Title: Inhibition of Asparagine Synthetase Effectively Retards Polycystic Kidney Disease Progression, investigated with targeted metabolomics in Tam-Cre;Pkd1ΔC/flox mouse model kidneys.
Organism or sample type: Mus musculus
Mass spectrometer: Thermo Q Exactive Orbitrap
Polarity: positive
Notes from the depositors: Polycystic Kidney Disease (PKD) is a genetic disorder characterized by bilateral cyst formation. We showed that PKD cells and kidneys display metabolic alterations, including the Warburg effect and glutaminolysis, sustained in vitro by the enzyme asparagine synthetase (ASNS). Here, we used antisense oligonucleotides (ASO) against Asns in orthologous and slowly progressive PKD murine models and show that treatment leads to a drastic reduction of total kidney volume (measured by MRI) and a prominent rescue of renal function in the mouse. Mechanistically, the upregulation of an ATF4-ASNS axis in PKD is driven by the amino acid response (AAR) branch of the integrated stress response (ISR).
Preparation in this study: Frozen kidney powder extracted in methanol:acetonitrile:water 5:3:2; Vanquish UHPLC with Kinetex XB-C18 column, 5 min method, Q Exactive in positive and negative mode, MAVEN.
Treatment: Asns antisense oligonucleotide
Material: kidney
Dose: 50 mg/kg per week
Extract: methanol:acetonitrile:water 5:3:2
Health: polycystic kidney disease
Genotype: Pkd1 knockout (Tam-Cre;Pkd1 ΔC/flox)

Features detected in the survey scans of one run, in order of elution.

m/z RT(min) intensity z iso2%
908.552 2.46 1.6e5 - -
477.282 2.46 1.3e5 - -
327.251 2.46 1.2e5 - -
722.505 2.46 1.1e5 1 -
531.351 2.46 1.1e5 - -
380.301 2.46 9.1e4 - -
630.479 2.46 7.3e4 - -
385.256 2.46 7.3e4 - -
283.263 2.46 6.5e4 - -
712.495 2.46 6.3e4 2 -
278.610 2.46 6.1e4 - -
99.014 2.46 5.9e4 - -
864.526 2.47 1.5e5 1 -
705.487 2.47 7.5e4 2 -
154.990 2.47 6.5e5 1 -
482.369 2.47 1.6e5 - -
487.324 2.47 1.4e5 - -
299.258 2.47 5.4e4 - -
443.298 2.47 2.6e5 1 -
315.174 2.47 2.5e5 1 -
820.500 2.47 1.9e5 1 -
438.342 2.47 1.8e5 - -
678.479 2.47 1.3e5 1 -
428.301 2.47 1.1e5 - -
433.256 2.47 1.1e5 - -
825.456 2.47 6.6e4 - -
668.468 2.47 5.6e4 - -
683.975 2.47 5.5e4 - -
425.215 2.48 7.4e5 1 -
399.272 2.48 3.3e5 1 -
634.453 2.48 2.1e5 1 -
394.316 2.48 2.1e5 - -
440.385 2.48 1.7e5 - -
542.426 2.48 9.6e4 - -
661.462 2.48 9.3e4 2 -
462.367 2.48 8.0e4 - -
448.290 2.48 7.0e4 - -
286.338 2.48 6.5e4 - -
113.017 2.48 6.2e4 - -
639.408 2.48 5.6e4 - -
144.982 2.48 7.2e5 - -
355.245 2.48 2.8e5 - -
776.473 2.48 1.2e5 1 -
350.290 2.48 9.3e4 - -
639.949 2.48 6.6e4 - -
590.426 2.49 1.7e5 1 -
191.093 2.49 6.5e4 - -
111.020 2.49 9.0e5 - -
732.447 2.49 9.9e4 1 -
530.369 2.49 6.2e4 - -
546.400 2.50 2.4e5 1 -
617.435 2.50 9.5e4 2 -
551.356 2.50 8.0e4 - -
688.421 2.50 7.4e4 - -
285.334 2.50 5.1e5 - -
637.494 2.50 2.3e5 1 -
502.374 2.50 2.2e5 - -
507.329 2.50 1.1e5 1 -
595.422 2.50 9.1e4 - -
586.453 2.50 6.9e4 - -
463.303 2.51 1.9e5 1 -
659.476 2.51 1.2e5 1 -
575.886 2.51 5.9e4 - -
190.135 2.51 4.4e5 1 -
458.348 2.51 2.2e5 1 -
352.230 2.51 9.1e4 - -
163.112 2.51 8.0e4 - -
125.107 2.52 1.5e5 - -
419.277 2.52 1.5e5 1 -
414.321 2.52 1.4e5 - -
573.408 2.52 1.0e5 - -
123.079 2.52 9.7e5 1 -
95.061 2.52 5.2e5 - -
125.090 2.52 3.8e5 - -
96.068 2.52 3.0e5 - -
107.061 2.52 1.7e5 - -
108.068 2.52 1.7e5 - -
121.064 2.52 1.5e5 - -
135.079 2.52 1.4e5 - -
498.400 2.52 1.2e5 - -
482.369 2.52 6.8e4 - -
370.295 2.52 6.5e4 - -
144.066 2.52 6.4e4 - -
526.395 2.52 5.4e4 - -
94.053 2.52 5.4e4 - -
225.098 2.52 5.3e4 - -
454.374 2.52 1.4e5 - -
551.395 2.52 1.4e5 2 -
375.250 2.52 6.9e4 - -
536.390 2.52 6.1e4 - -
401.727 2.52 5.7e4 - -
144.982 2.53 7.7e5 - -
529.382 2.53 1.2e5 - -
459.329 2.53 8.2e4 - -
531.859 2.53 7.7e4 - -
438.342 2.53 6.8e4 - -
514.377 2.53 6.0e4 - -
410.348 2.53 1.2e5 - -
214.217 2.53 5.8e4 - -
507.369 2.54 1.2e5 2 -
